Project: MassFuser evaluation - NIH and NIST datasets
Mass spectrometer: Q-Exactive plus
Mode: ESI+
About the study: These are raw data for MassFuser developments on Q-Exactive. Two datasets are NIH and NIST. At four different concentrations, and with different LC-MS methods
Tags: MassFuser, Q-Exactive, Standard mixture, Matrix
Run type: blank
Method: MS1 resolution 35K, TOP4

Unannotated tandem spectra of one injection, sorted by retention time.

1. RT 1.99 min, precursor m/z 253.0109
57.037 5
58.961 39
59.050 24
97.992 7
99.987 100
115.964 7
116.966 12
117.998 84
136.008 76
144.961 38
154.019 14
187.008 8
188.968 28
198.211 6
206.979 27
211.985 55
229.995 41

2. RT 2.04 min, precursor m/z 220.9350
90.977 100
174.985 15
198.001 14

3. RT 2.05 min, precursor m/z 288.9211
64.978 14
84.960 9
90.977 100
147.811 7
158.965 46
214.913 8
220.937 15
223.999 8
237.909 11
238.920 8
271.152 9

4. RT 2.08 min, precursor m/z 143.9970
56.965 6
62.930 3
70.013 9
79.018 53
84.960 100
88.023 26
93.037 4
97.008 4
102.970 21
120.024 10
120.981 8
121.068 3
121.966 28
122.019 55

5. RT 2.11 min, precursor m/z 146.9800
64.928 12
84.960 11
88.953 9
97.008 9
105.954 8
122.019 15
123.023 9
123.965 100
124.015 62
142.026 7

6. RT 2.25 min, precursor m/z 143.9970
56.965 6
62.930 4
70.013 10
79.018 49
84.960 100
85.040 3
88.023 25
93.037 4
97.008 5
102.970 20
120.024 9
120.981 8
121.068 4
121.966 30
122.019 58

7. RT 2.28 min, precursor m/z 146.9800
64.928 14
84.960 15
88.953 7
105.954 11
122.020 13
123.023 3
123.965 100
124.015 65
142.026 6

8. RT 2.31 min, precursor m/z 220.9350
77.884 3
90.977 100
156.982 4
174.985 25
198.001 12

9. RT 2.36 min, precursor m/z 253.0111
56.016 4
58.961 41
76.971 8
97.991 7
99.987 100
116.002 7
116.966 6
117.997 73
134.013 6
136.008 91
144.961 30
154.019 22
188.968 12
200.920 6
206.979 14
210.948 6
211.984 47
229.994 51

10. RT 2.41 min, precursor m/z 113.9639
62.024 4
71.030 94
72.938 53
73.047 27
79.055 5
80.035 19
90.948 22
91.001 7
91.058 100
93.037 3
96.081 14
100.025 4
108.958 6
113.964 10

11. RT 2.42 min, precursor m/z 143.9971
56.965 7
62.930 4
70.013 7
79.018 38
84.960 100
85.040 3
88.023 20
97.008 4
102.970 20
120.024 10
120.981 8
121.966 30
122.019 54

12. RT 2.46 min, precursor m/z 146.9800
64.928 12
84.960 10
88.953 7
97.008 8
105.954 10
122.019 11
123.965 100
124.015 60
142.026 8

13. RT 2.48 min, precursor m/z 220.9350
74.954 3
90.977 100
174.985 25
198.002 16
198.987 3

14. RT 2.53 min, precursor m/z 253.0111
50.005 5
58.961 47
84.960 7
90.977 7
99.987 83
115.964 12
117.998 100
136.009 76
144.962 38
154.019 15
188.968 29
206.979 35
211.985 52
214.053 7
218.762 6
228.915 8
229.994 53
248.006 10

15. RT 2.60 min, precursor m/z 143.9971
56.965 6
62.929 3
70.013 9
79.018 52
84.960 100
85.040 3
88.023 27
97.008 4
102.970 19
103.956 3
120.024 9
120.981 7
121.966 30
122.020 48

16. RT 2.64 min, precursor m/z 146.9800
64.928 18
84.960 12
88.953 7
97.008 6
105.954 11
122.019 12
123.023 6
123.965 100
124.015 60
142.026 7

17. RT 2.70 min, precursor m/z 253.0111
58.961 39
76.971 13
99.987 87
101.060 9
116.002 13
117.998 76
134.012 7
136.008 100
144.962 16
154.019 28
188.969 42
206.979 28
211.985 67
229.996 35

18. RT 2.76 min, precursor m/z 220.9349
90.977 100
174.985 20
198.002 11

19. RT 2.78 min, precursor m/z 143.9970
56.965 9
62.929 3
70.013 9
79.018 55
84.960 100
85.040 3
88.023 25
97.008 3
102.970 20
120.024 8
120.981 8
121.966 26
122.019 49

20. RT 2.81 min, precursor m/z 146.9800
64.928 13
84.960 13
88.953 9
97.008 7
105.954 10
122.019 10
123.023 7
123.965 100
124.015 54
142.026 7

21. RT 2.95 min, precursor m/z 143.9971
56.965 9
62.930 3
70.013 11
79.018 62
84.960 100
85.040 3
88.023 30
97.008 4
102.970 19
120.024 9
120.981 7
121.966 30
122.019 52

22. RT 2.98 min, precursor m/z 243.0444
64.936 3
102.036 4
105.033 5
113.964 5
141.959 14
146.013 4
146.969 4
159.969 13
177.956 17
179.002 18
197.012 100
215.023 27

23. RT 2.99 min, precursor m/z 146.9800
64.928 13
84.960 10
97.008 5
105.954 7
122.020 11
123.965 100
124.015 52
142.025 4
146.981 5

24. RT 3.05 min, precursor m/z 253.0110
58.961 43
76.971 12
87.116 6
99.987 100
101.849 6
113.886 6
115.964 8
116.002 7
117.998 94
136.008 91
137.003 8
144.961 26
154.019 12
167.967 7
181.851 7
188.969 30
206.978 22
211.984 42
226.003 7
229.995 46

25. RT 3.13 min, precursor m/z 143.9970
56.965 9
62.929 4
70.013 17
79.018 76
84.960 100
85.040 4
88.023 35
97.008 4
102.970 20
120.024 9
120.981 6
121.966 31
122.019 55

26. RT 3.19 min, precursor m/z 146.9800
64.928 14
84.960 12
88.953 3
105.954 8
122.020 9
123.965 100
124.015 53
142.026 3

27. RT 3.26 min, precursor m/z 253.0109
58.961 41
84.960 7
97.991 7
99.987 100
115.964 10
116.967 9
117.998 91
134.012 6
136.008 76
144.961 34
145.963 7
154.019 15
188.969 25
206.979 12
211.984 35
215.221 6
229.995 42

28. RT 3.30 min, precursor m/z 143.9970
56.965 10
62.929 4
70.013 12
79.018 65
84.960 100
85.040 3
88.023 35
97.008 4
102.970 20
103.956 3
120.024 10
120.981 7
121.966 32
122.019 58

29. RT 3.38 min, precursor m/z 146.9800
64.928 14
84.960 11
88.953 7
97.008 6
105.954 10
122.020 9
123.965 100
124.015 53
146.981 6

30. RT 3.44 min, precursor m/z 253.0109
58.961 34
99.987 100
115.965 9
116.966 10
117.998 82
136.008 91
144.961 49
154.019 14
187.009 11
188.969 13
206.978 23
211.985 43
224.185 7
229.055 8
229.995 53

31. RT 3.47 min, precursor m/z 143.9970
56.965 12
62.930 4
70.013 14
79.018 84
84.960 100
85.040 4
88.023 42
97.008 3
102.970 23
103.955 3
120.024 9
120.981 7
121.966 34
122.019 58

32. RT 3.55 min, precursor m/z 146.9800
64.928 13
84.960 13
88.953 5
97.008 5
105.954 11
122.019 12
123.023 3
123.965 100
124.015 55
142.026 6

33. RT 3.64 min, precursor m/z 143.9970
56.965 8
62.930 4
70.013 14
79.018 74
81.014 4
84.960 100
85.040 4
88.023 41
97.008 4
102.970 20
120.024 8
120.981 7
121.966 31
122.019 52

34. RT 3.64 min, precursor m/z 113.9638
62.024 6
69.070 4
71.029 100
72.937 56
77.042 4
79.054 5
80.035 19
90.001 5
90.948 23
91.001 6
91.058 3
96.081 13
100.024 4
108.958 5
113.964 8

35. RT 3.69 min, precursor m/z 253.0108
58.961 29
76.971 8
83.955 6
97.992 8
99.987 100
116.002 8
116.966 11
117.998 91
133.973 7
136.008 98
144.961 44
154.019 38
188.968 27
206.979 13
211.984 49
229.954 10
229.995 58

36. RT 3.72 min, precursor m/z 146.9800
64.928 14
84.960 12
88.953 7
105.954 8
122.020 10
123.965 100
124.015 51
142.026 7

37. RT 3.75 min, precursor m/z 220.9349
90.977 100
114.898 3
171.906 3
174.985 28
198.002 14

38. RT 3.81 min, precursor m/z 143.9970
56.965 11
62.930 5
70.013 18
79.018 86
81.015 3
84.960 100
85.040 4
88.023 38
97.008 5
102.970 19
120.024 9
120.981 7
121.966 36
122.019 60

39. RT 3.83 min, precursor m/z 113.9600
62.024 5
69.070 3
71.029 100
72.937 50
77.042 3
79.054 4
80.035 18
90.001 3
90.948 21
91.001 7
91.058 4
96.081 10
100.024 4
108.958 4
113.964 8

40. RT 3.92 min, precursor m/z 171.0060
72.937 6
89.940 4
90.948 12
99.003 8
121.007 5
122.019 57
130.966 7
132.004 24
139.018 7
148.977 17
149.941 6
149.961 13
150.014 100
167.971 8

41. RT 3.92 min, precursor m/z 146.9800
64.928 17
84.960 14
88.953 5
105.954 9
122.019 9
123.023 5
123.965 100
124.015 57
142.026 8
146.980 5

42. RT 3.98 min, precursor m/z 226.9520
75.070 3
75.891 3
78.031 3
84.960 26
90.977 100
114.956 6
117.979 7
143.997 30
158.964 8
161.970 6
162.008 47
163.940 15
173.816 4
181.951 6
184.971 5

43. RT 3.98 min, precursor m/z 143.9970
56.965 11
62.929 5
70.013 18
79.018 91
81.015 4
84.960 100
85.040 5
88.023 42
97.008 3
102.970 21
103.956 3
120.024 9
120.981 7
121.966 37
122.019 60

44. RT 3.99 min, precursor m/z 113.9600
62.024 3
69.070 3
71.029 100
72.937 56
77.042 5
79.054 4
80.035 20
90.948 23
91.001 5
96.081 9
100.024 3
108.958 5

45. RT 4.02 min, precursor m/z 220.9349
90.977 100
174.985 23
198.001 11
198.985 4

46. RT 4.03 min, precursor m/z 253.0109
58.961 26
84.960 6
97.992 6
99.987 68
115.964 12
116.002 9
117.998 64
136.008 100
144.961 27
154.019 13
188.968 23
206.979 7
209.212 6
211.984 34
229.996 34

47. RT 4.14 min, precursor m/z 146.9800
64.928 12
84.960 11
88.953 8
97.008 7
105.954 8
122.020 9
123.023 3
123.965 100
124.015 54
142.026 8

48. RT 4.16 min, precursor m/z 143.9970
56.965 11
62.930 5
70.013 17
79.018 90
81.014 3
84.960 100
85.040 5
88.023 53
97.008 5
102.970 18
120.024 9
120.981 7
121.966 35
122.019 58

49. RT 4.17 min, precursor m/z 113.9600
62.024 4
69.070 4
71.029 100
72.937 55
77.042 7
79.054 5
80.035 23
90.001 4
90.948 27
91.001 5
96.081 10
100.024 3
108.958 6
113.964 7

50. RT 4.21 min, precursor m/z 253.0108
58.961 33
82.933 6
97.992 8
99.987 97
115.964 10
116.002 7
116.966 32
117.998 73
136.008 93
144.961 100
154.018 29
171.820 7
187.008 24
188.969 10
206.979 26
211.985 51
229.996 51

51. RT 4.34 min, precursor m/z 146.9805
64.928 13
83.013 5
84.960 13
88.953 8
97.008 5
105.954 9
122.019 7
123.023 3
123.965 100
124.015 55
146.981 5

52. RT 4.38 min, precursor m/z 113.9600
62.024 4
70.065 3
71.029 100
72.937 49
77.042 5
80.035 21
90.948 20
91.001 6
96.081 8
100.025 3
108.958 4
113.964 8

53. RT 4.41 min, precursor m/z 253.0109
51.968 3
55.076 3
58.961 20
73.921 4
99.987 50
115.965 6
116.967 29
117.998 50
136.008 62
144.961 100
145.962 18
154.019 15
187.008 18
188.969 8
206.979 7
211.764 4
211.986 28
228.915 4
229.055 7
229.996 24
230.057 5

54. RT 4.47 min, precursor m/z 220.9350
84.909 4
90.977 100
109.026 3
134.831 3
161.060 5
174.985 34
181.196 4
198.001 15
219.079 4

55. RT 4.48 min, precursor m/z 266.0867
61.925 3
87.044 20
140.967 17
156.997 9
157.066 4
158.977 100
197.029 7
199.046 5
201.024 28
241.091 10
243.071 10
243.108 7

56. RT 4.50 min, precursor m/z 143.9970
56.965 12
62.930 4
70.013 18
79.018 100
81.014 4
84.960 81
85.040 4
88.023 45
97.008 4
102.970 17
120.024 7
120.981 6
121.966 30
122.019 48

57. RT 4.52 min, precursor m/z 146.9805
64.928 14
84.960 9
88.953 5
105.954 10
122.019 7
123.023 4
123.965 100
124.015 58
142.026 8
146.980 3

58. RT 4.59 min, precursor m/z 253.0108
58.961 15
97.991 6
99.987 47
101.893 4
115.964 7
116.002 4
116.966 25
117.997 35
121.034 4
136.008 61
144.961 100
145.962 18
154.019 26
187.008 31
188.010 5
188.968 8
206.978 7
211.984 26
229.054 13
229.995 18
230.060 4
248.004 4

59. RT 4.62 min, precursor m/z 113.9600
62.024 4
71.029 100
72.937 43
77.042 4
79.054 4
80.035 20
90.948 17
91.001 7
96.081 10
100.025 4
108.958 4

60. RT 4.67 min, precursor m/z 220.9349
90.977 100
174.986 17
198.001 5
